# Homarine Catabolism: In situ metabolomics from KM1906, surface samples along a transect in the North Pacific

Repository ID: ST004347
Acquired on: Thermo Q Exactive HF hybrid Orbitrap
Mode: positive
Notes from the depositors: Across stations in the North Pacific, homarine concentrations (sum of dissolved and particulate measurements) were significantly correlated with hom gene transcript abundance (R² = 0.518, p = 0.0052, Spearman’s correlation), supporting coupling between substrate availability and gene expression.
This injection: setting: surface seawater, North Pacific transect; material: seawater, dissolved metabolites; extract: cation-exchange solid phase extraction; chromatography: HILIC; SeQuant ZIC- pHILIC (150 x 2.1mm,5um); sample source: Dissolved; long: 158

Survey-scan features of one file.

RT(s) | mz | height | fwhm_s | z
825 | 72.045 | 1.6e4 | 13 | -
826 | 179.064 | 1.8e4 | 25 | -
828 | 183.161 | 1.5e4 | 9 | -
829 | 211.097 | 1.5e4 | 16 | -
830 | 224.022 | 1.6e4 | 15 | -
831 | 124.041 | 1.9e4 | 35 | -
831 | 212.212 | 1.7e4 | 163 | -
832 | 442.912 | 2.2e4 | 17 | -
833 | 364.935 | 2.8e4 | 18 | -
833 | 323.001 | 1.8e4 | 15 | -
834 | 270.041 | 5.9e4 | 15 | -
834 | 246.004 | 2.3e4 | 20 | -
835 | 308.939 | 6.3e4 | 19 | -
835 | 309.973 | 4.5e4 | 17 | -
835 | 542.915 | 4.0e4 | 19 | 1
835 | 387.939 | 3.8e4 | 17 | -
835 | 602.882 | 3.6e4 | 15 | -
835 | 362.993 | 2.9e4 | 18 | -
835 | 329.018 | 2.0e4 | 17 | -
835 | 436.343 | 1.9e4 | 48 | -
835 | 416.374 | 1.7e4 | 41 | -
835 | 101.060 | 1.6e4 | 26 | -
836 | 364.028 | 6.8e4 | 16 | -
836 | 465.985 | 5.6e4 | 11 | -
836 | 286.957 | 5.1e4 | 19 | -
836 | 262.939 | 4.1e4 | 13 | -
836 | 448.959 | 3.7e4 | 11 | -
836 | 392.960 | 2.5e4 | 72 | -
836 | 494.016 | 2.2e4 | 11 | -
836 | 461.030 | 2.2e4 | 14 | -
836 | 642.875 | 2.1e4 | 22 | -
836 | 420.930 | 2.1e4 | 20 | -
837 | 318.939 | 4.5e4 | 22 | -
837 | 305.990 | 1.8e4 | 17 | -
837 | 409.921 | 1.6e4 | 10 | -
837 | 353.936 | 1.6e4 | 79 | -
838 | 313.984 | 2.6e4 | 33 | -
838 | 284.921 | 2.0e4 | 14 | -
838 | 73.077 | 1.7e4 | 55 | -
839 | 321.967 | 5.3e4 | 17 | -
839 | 348.050 | 2.8e4 | 14 | -
839 | 444.003 | 2.5e4 | 10 | -
839 | 147.080 | 1.6e4 | 7 | -
839 | 109.076 | 1.5e4 | 14 | -
840 | 524.904 | 4.6e4 | 15 | -
840 | 456.883 | 2.3e4 | 71 | -
840 | 295.973 | 1.8e4 | 11 | -
841 | 414.930 | 2.1e4 | 17 | -
841 | 500.891 | 1.7e4 | 29 | -
841 | 141.047 | 1.6e4 | 34 | -
842 | 266.955 | 1.5e4 | 15 | -
843 | 60.058 | 4.5e4 | 32 | -
844 | 357.099 | 1.8e4 | 30 | -
844 | 97.065 | 1.6e4 | 70 | -
845 | 274.910 | 1.7e4 | 17 | -
846 | 244.933 | 1.9e4 | 83 | -
846 | 479.864 | 1.7e4 | 18 | -
847 | 321.914 | 1.9e4 | 11 | -
847 | 378.863 | 1.6e4 | 17 | -
848 | 398.913 | 2.4e4 | 8 | -
849 | 196.941 | 2.3e4 | 11 | -
850 | 156.949 | 6.5e4 | 11 | -
851 | 231.951 | 1.5e4 | 12 | -
851 | 338.870 | 1.5e4 | 15 | -
852 | 134.967 | 6.4e4 | 11 | -
852 | 232.985 | 1.9e4 | 11 | -
853 | 140.107 | 1.5e4 | 48 | -
854 | 300.928 | 3.4e4 | 15 | -
854 | 205.947 | 2.0e4 | 10 | -
854 | 369.135 | 1.8e4 | 68 | -
854 | 238.889 | 1.7e4 | 7 | -
854 | 107.061 | 1.6e4 | 24 | -
854 | 338.885 | 1.5e4 | 8 | -
854 | 576.833 | 1.5e4 | 8 | -
855 | 184.949 | 3.9e4 | 11 | -
855 | 304.899 | 3.0e4 | 22 | -
855 | 276.898 | 2.2e4 | 6 | -
855 | 295.973 | 1.9e4 | 11 | -
855 | 520.837 | 1.9e4 | 8 | -
855 | 227.253 | 1.5e4 | 28 | -
856 | 240.956 | 6.2e4 | 9 | -
856 | 204.913 | 5.1e4 | 8 | -
856 | 420.878 | 4.7e4 | 7 | -
856 | 239.923 | 4.5e4 | 7 | -
856 | 498.855 | 4.4e4 | 9 | 1
856 | 378.906 | 4.4e4 | 16 | -
856 | 180.895 | 3.2e4 | 8 | -
856 | 224.979 | 2.7e4 | 9 | -
856 | 342.900 | 2.2e4 | 9 | -
856 | 340.268 | 1.8e4 | 31 | -
856 | 166.916 | 1.7e4 | 9 | -
856 | 222.912 | 1.5e4 | 7 | -
857 | 260.001 | 8.8e4 | 14 | -
857 | 284.870 | 7.1e4 | 7 | -
857 | 340.865 | 4.8e4 | 10 | -
857 | 244.024 | 2.9e4 | 10 | -
857 | 158.913 | 2.8e4 | 13 | -
857 | 404.819 | 2.7e4 | 4 | -
857 | 306.852 | 2.6e4 | 6 | -
857 | 520.356 | 2.6e4 | 6 | -
857 | 223.945 | 2.0e4 | 7 | -
857 | 618.805 | 1.7e4 | 6 | -
857 | 329.280 | 1.6e4 | 53 | -
858 | 166.015 | 5.5e4 | 12 | -
858 | 144.934 | 3.9e4 | 8 | -
858 | 319.880 | 2.5e4 | 7 | -
858 | 373.950 | 2.4e4 | 17 | -
858 | 460.815 | 2.3e4 | 10 | -
858 | 124.041 | 1.8e4 | 30 | -
858 | 199.930 | 1.6e4 | 7 | -
858 | 217.941 | 1.5e4 | 6 | -
858 | 228.105 | 1.5e4 | 33 | -
859 | 285.964 | 6.5e4 | 10 | -
859 | 338.924 | 4.6e4 | 10 | -
859 | 278.862 | 4.0e4 | 8 | -
859 | 417.847 | 2.7e4 | 9 | -
859 | 497.832 | 2.2e4 | 5 | -
859 | 303.915 | 2.1e4 | 4 | -
859 | 384.833 | 1.8e4 | 5 | -
859 | 502.787 | 1.8e4 | 6 | -
859 | 261.943 | 1.8e4 | 27 | -
859 | 202.997 | 1.7e4 | 28 | -
860 | 377.882 | 4.1e4 | 9 | -
860 | 492.876 | 3.7e4 | 13 | -
860 | 297.897 | 3.6e4 | 9 | -
860 | 264.884 | 3.4e4 | 8 | -
860 | 412.891 | 2.2e4 | 8 | -
860 | 455.860 | 2.1e4 | 8 | -
860 | 195.088 | 1.9e4 | 40 | -
860 | 491.814 | 1.7e4 | 7 | -
860 | 281.008 | 1.7e4 | 22 | -
861 | 450.904 | 2.1e4 | 12 | -
861 | 335.910 | 1.8e4 | 23 | -
861 | 371.865 | 1.7e4 | 8 | -
862 | 607.870 | 3.7e4 | 8 | -
862 | 470.881 | 1.6e4 | 7 | -
862 | 402.867 | 1.6e4 | 25 | -
862 | 372.927 | 6.6e4 | 20 | -
862 | 292.942 | 4.3e4 | 24 | -
862 | 486.859 | 2.5e4 | 21 | -
862 | 445.948 | 2.2e4 | 9 | -
862 | 721.802 | 1.8e4 | 17 | -
862 | 416.374 | 1.7e4 | 12 | -
862 | 139.979 | 1.6e4 | 20 | -
862 | 124.042 | 1.5e4 | 7 | -
863 | 292.014 | 8.6e4 | 185 | -
863 | 179.010 | 4.9e4 | 23 | -
863 | 333.969 | 2.7e4 | 23 | -
863 | 722.864 | 2.4e4 | 19 | -
863 | 254.973 | 2.1e4 | 19 | -
863 | 601.853 | 1.7e4 | 18 | -
863 | 375.930 | 1.6e4 | 21 | -
863 | 94.046 | 1.5e4 | 36 | -
863 | 447.347 | 1.5e4 | 44 | -
864 | 602.915 | 6.9e4 | 18 | -
864 | 251.991 | 6.6e4 | 120 | -
864 | 717.909 | 4.7e4 | 17 | -
864 | 135.024 | 3.4e4 | 13 | -
864 | 596.898 | 3.0e4 | 14 | -
864 | 711.892 | 2.2e4 | 12 | -
864 | 195.122 | 1.6e4 | 59 | -
864 | 465.926 | 1.6e4 | 15 | -
864 | 174.113 | 1.5e4 | 43 | -
864 | 284.295 | 1.5e4 | 15 | -
864 | 560.943 | 1.5e4 | 15 | -
864 | 139.050 | 1.5e4 | 65 | -
866 | 230.995 | 8.1e4 | 16 | -
866 | 343.154 | 1.6e4 | 12 | -
866 | 211.062 | 1.5e4 | 18 | -
867 | 482.965 | 9.8e4 | 17 | -
867 | 712.953 | 8.9e4 | 15 | -
867 | 366.910 | 3.6e4 | 20 | -
868 | 822.992 | 3.3e4 | 10 | -
868 | 599.955 | 3.0e4 | 14 | -
868 | 832.902 | 2.2e4 | 15 | -
868 | 765.494 | 2.2e4 | 7 | -
868 | 340.348 | 1.8e4 | 59 | -
868 | 211.005 | 1.7e4 | 17 | -
868 | 670.981 | 1.5e4 | 11 | -
869 | 250.018 | 2.8e4 | 14 | -
869 | 714.951 | 2.3e4 | 14 | -
869 | 575.978 | 2.0e4 | 10 | -
869 | 241.004 | 1.8e4 | 89 | -
869 | 369.967 | 1.5e4 | 15 | -
870 | 707.998 | 8.4e4 | 13 | 1
870 | 827.947 | 4.3e4 | 13 | -
870 | 481.904 | 3.7e4 | 16 | -
870 | 440.994 | 1.7e4 | 15 | -
870 | 719.905 | 1.7e4 | 16 | -
870 | 713.952 | 1.5e4 | 7 | -
870 | 710.475 | 1.5e4 | 8 | -
871 | 223.977 | 6.0e4 | 107 | -
871 | 161.059 | 2.3e4 | 20 | -
871 | 484.961 | 2.0e4 | 14 | -
871 | 350.945 | 1.8e4 | 15 | -
871 | 365.011 | 1.7e4 | 10 | -
871 | 276.053 | 1.7e4 | 18 | -
871 | 675.936 | 1.7e4 | 14 | -
871 | 184.024 | 1.6e4 | 11 | -
871 | 120.957 | 1.5e4 | 19 | -
871 | 325.999 | 1.5e4 | 16 | -
872 | 227.249 | 1.6e4 | 19 | -
874 | 487.921 | 6.2e4 | 20 | -
874 | 140.143 | 1.6e4 | 63 | -
874 | 115.051 | 1.6e4 | 87 | -
875 | 235.951 | 7.0e4 | 21 | -
875 | 240.906 | 5.6e4 | 14 | -
875 | 612.826 | 2.2e4 | 6 | -
875 | 251.985 | 2.1e4 | 63 | -
875 | 330.954 | 1.9e4 | 19 | -
875 | 384.403 | 1.8e4 | 12 | -
875 | 371.865 | 1.8e4 | 6 | -
875 | 259.929 | 1.6e4 | 21 | -
875 | 88.087 | 1.5e4 | 20 | -
875 | 188.128 | 1.5e4 | 75 | -
876 | 60.058 | 2.9e4 | 70 | -
876 | 303.915 | 1.5e4 | 6 | -
877 | 405.913 | 2.7e4 | 11 | -
877 | 502.787 | 2.3e4 | 7 | -
878 | 338.924 | 3.6e4 | 9 | -
878 | 264.884 | 2.9e4 | 10 | -
878 | 297.898 | 2.8e4 | 9 | -
878 | 417.847 | 2.6e4 | 6 | -
878 | 460.815 | 1.8e4 | 8 | -
879 | 382.837 | 8.6e4 | 8 | -
879 | 284.870 | 6.3e4 | 8 | -
879 | 224.979 | 3.0e4 | 7 | -
879 | 319.880 | 2.2e4 | 6 | -
879 | 404.819 | 1.8e4 | 4 | -
879 | 236.985 | 1.7e4 | 33 | -
879 | 141.091 | 1.7e4 | 49 | -
880 | 240.956 | 6.0e4 | 10 | -
880 | 498.856 | 5.5e4 | 7 | -
880 | 218.975 | 5.4e4 | 29 | -
880 | 420.878 | 5.1e4 | 10 | -
880 | 300.928 | 4.0e4 | 24 | -
880 | 180.894 | 3.5e4 | 9 | -
880 | 520.355 | 2.1e4 | 9 | -
880 | 342.900 | 1.9e4 | 14 | -
880 | 354.051 | 1.8e4 | 69 | -
880 | 322.947 | 1.7e4 | 8 | -
880 | 204.913 | 7.3e4 | 8 | -
880 | 239.923 | 5.9e4 | 8 | -
880 | 378.906 | 4.7e4 | 15 | -
880 | 306.852 | 2.2e4 | 7 | -
880 | 223.945 | 2.1e4 | 8 | -
880 | 540.827 | 2.1e4 | 5 | -
880 | 442.860 | 2.0e4 | 7 | -
880 | 576.833 | 1.9e4 | 12 | -
880 | 124.041 | 1.9e4 | 20 | -
880 | 520.838 | 1.9e4 | 15 | -
880 | 140.126 | 1.8e4 | 72 | -
880 | 98.061 | 1.6e4 | 29 | -
880 | 493.900 | 1.6e4 | 7 | -
881 | 270.885 | 1.8e4 | 10 | -
882 | 113.060 | 1.6e4 | 88 | -
882 | 275.928 | 1.5e4 | 18 | -
883 | 234.077 | 6.9e4 | 43 | -
883 | 313.996 | 2.9e4 | 57 | -
883 | 112.087 | 1.8e4 | 93 | -
883 | 451.928 | 1.5e4 | 17 | -
884 | 168.946 | 4.9e4 | 25 | -
884 | 338.885 | 1.9e4 | 16 | -
884 | 165.068 | 1.6e4 | 48 | -
885 | 218.936 | 3.5e4 | 32 | -
885 | 356.881 | 2.2e4 | 23 | -
886 | 294.952 | 4.7e4 | 31 | -
887 | 157.074 | 1.6e4 | 55 | -
888 | 234.918 | 3.8e4 | 22 | -
888 | 456.883 | 2.5e4 | 53 | -
888 | 404.859 | 1.6e4 | 42 | -
889 | 140.959 | 3.3e4 | 25 | -
889 | 164.930 | 2.4e4 | 38 | -
889 | 482.837 | 1.7e4 | 42 | -
889 | 604.822 | 1.5e4 | 26 | -
890 | 144.928 | 6.2e4 | 41 | -
890 | 278.903 | 5.9e4 | 33 | -
890 | 89.108 | 4.8e4 | 67 | -
890 | 416.862 | 1.5e4 | 34 | -
891 | 203.956 | 4.1e4 | 35 | -
891 | 105.043 | 3.3e4 | 41 | -
891 | 300.885 | 2.7e4 | 27 | -
892 | 202.922 | 5.7e4 | 32 | -
892 | 478.866 | 4.1e4 | 41 | -
892 | 240.918 | 2.1e4 | 28 | -
892 | 227.251 | 1.5e4 | 35 | -
892 | 304.248 | 1.5e4 | 81 | -
893 | 162.929 | 7.2e4 | 35 | -
893 | 136.950 | 2.6e4 | 35 | -
893 | 479.863 | 2.0e4 | 35 | -
894 | 186.944 | 2.3e4 | 25 | -
894 | 125.082 | 1.7e4 | 53 | -
895 | 335.978 | 2.0e4 | 20 | -
896 | 220.925 | 2.4e4 | 25 | -
897 | 552.871 | 2.5e4 | 36 | -
897 | 156.991 | 2.2e4 | 69 | -
897 | 250.051 | 2.1e4 | 53 | -
897 | 375.938 | 2.1e4 | 16 | -
897 | 502.882 | 2.0e4 | 84 | -
898 | 474.894 | 8.5e4 | 182 | -
898 | 115.051 | 1.9e4 | 70 | -
898 | 124.041 | 2.2e4 | 23 | -
901 | 208.935 | 1.5e4 | 36 | -
902 | 397.916 | 4.3e4 | 184 | -
902 | 547.915 | 1.5e4 | 30 | -
903 | 186.953 | 1.9e4 | 27 | -
904 | 200.968 | 1.6e4 | 21 | -
904 | 153.077 | 1.6e4 | 68 | -
906 | 522.873 | 3.1e4 | 165 | -
906 | 124.041 | 1.6e4 | 14 | -
907 | 77.039 | 3.5e4 | 120 | -
907 | 402.885 | 3.0e4 | 34 | -
907 | 208.127 | 1.6e4 | 124 | -
908 | 476.891 | 2.2e4 | 21 | -
909 | 582.839 | 2.7e4 | 36 | -
910 | 471.936 | 1.5e4 | 44 | -
911 | 678.827 | 1.5e4 | 23 | -
911 | 261.121 | 1.5e4 | 117 | -
912 | 151.097 | 1.5e4 | 36 | -
913 | 504.862 | 3.1e4 | 68 | -
913 | 596.878 | 2.7e4 | 75 | -
913 | 101.035 | 1.5e4 | 29 | -
914 | 86.097 | 1.7e4 | 70 | -
914 | 340.348 | 1.6e4 | 9 | -
914 | 200.201 | 1.5e4 | 11 | -
914 | 193.002 | 1.8e4 | 95 | -
914 | 239.128 | 1.6e4 | 150 | -
917 | 238.035 | 2.9e4 | 21 | -
918 | 124.041 | 2.2e4 | 33 | -
918 | 110.060 | 1.8e4 | 169 | -
919 | 207.018 | 2.4e4 | 19 | -
919 | 178.986 | 2.2e4 | 69 | -
919 | 241.059 | 1.6e4 | 39 | -
920 | 182.027 | 1.5e4 | 51 | -
920 | 451.928 | 1.5e4 | 10 | -
920 | 135.067 | 1.5e4 | 83 | -
922 | 440.906 | 3.2e4 | 154 | -
923 | 128.093 | 1.5e4 | 5 | -
924 | 518.902 | 4.0e4 | 104 | -
924 | 357.973 | 3.0e4 | 77 | -
924 | 674.856 | 1.5e4 | 51 | -
927 | 447.347 | 1.7e4 | 71 | -
928 | 622.876 | 1.6e4 | 12 | -
929 | 500.890 | 4.6e4 | 144 | -
929 | 470.938 | 2.6e4 | 138 | -
930 | 591.923 | 2.2e4 | 70 | -
930 | 107.061 | 1.7e4 | 23 | -
930 | 97.085 | 1.6e4 | 9 | -
932 | 140.107 | 1.5e4 | 21 | -
932 | 216.160 | 1.5e4 | 41 | -
934 | 124.051 | 2.4e4 | 21 | -
934 | 66.035 | 1.5e4 | 56 | -
935 | 155.107 | 2.1e4 | 16 | -
935 | 548.869 | 1.7e4 | 72 | -
937 | 495.935 | 3.5e4 | 85 | -
937 | 597.879 | 1.7e4 | 7 | -
937 | 178.123 | 1.6e4 | 71 | -
938 | 210.197 | 2.2e4 | 21 | -
938 | 626.846 | 1.9e4 | 137 | -
938 | 426.884 | 1.8e4 | 69 | -
939 | 526.887 | 1.5e4 | 60 | -
942 | 152.128 | 1.7e4 | 93 | -
942 | 227.250 | 1.5e4 | 27 | -
943 | 77.039 | 3.4e4 | 15 | -
944 | 366.918 | 2.2e4 | 87 | -
945 | 417.957 | 2.0e4 | 85 | -
945 | 539.924 | 1.5e4 | 19 | -
946 | 284.295 | 1.5e4 | 56 | -
947 | 501.889 | 1.7e4 | 67 | -
948 | 578.868 | 3.9e4 | 146 | -
948 | 422.912 | 2.2e4 | 116 | -
949 | 128.093 | 1.5e4 | 18 | -
950 | 622.876 | 1.7e4 | 19 | -
950 | 174.113 | 1.5e4 | 41 | -
952 | 704.824 | 1.8e4 | 70 | -
952 | 604.865 | 1.6e4 | 56 | -
953 | 88.087 | 1.5e4 | 30 | -
955 | 625.849 | 1.5e4 | 38 | -
956 | 77.039 | 3.4e4 | 12 | -
957 | 313.984 | 3.9e4 | 156 | -
959 | 105.034 | 1.7e4 | 226 | -
959 | 130.061 | 1.6e4 | 24 | -
960 | 133.097 | 3.9e4 | 30 | -
961 | 494.938 | 1.7e4 | 77 | -
962 | 435.951 | 3.0e4 | 130 | -
963 | 227.252 | 1.6e4 | 23 | -
965 | 122.060 | 2.1e4 | 20 | -
965 | 134.097 | 1.9e4 | 6 | -
965 | 175.054 | 1.8e4 | 105 | -
966 | 97.040 | 9.2e4 | 17 | -
966 | 96.056 | 8.2e4 | 11 | -
966 | 96.045 | 7.6e4 | 18 | -
966 | 85.051 | 6.4e4 | 9 | -
966 | 120.056 | 5.8e4 | 11 | -
966 | 77.039 | 5.1e4 | 23 | -
966 | 111.056 | 4.9e4 | 21 | -
966 | 123.056 | 4.6e4 | 19 | -
966 | 69.045 | 3.5e4 | 17 | -
966 | 107.061 | 3.4e4 | 8 | -
966 | 70.041 | 3.3e4 | 9 | -
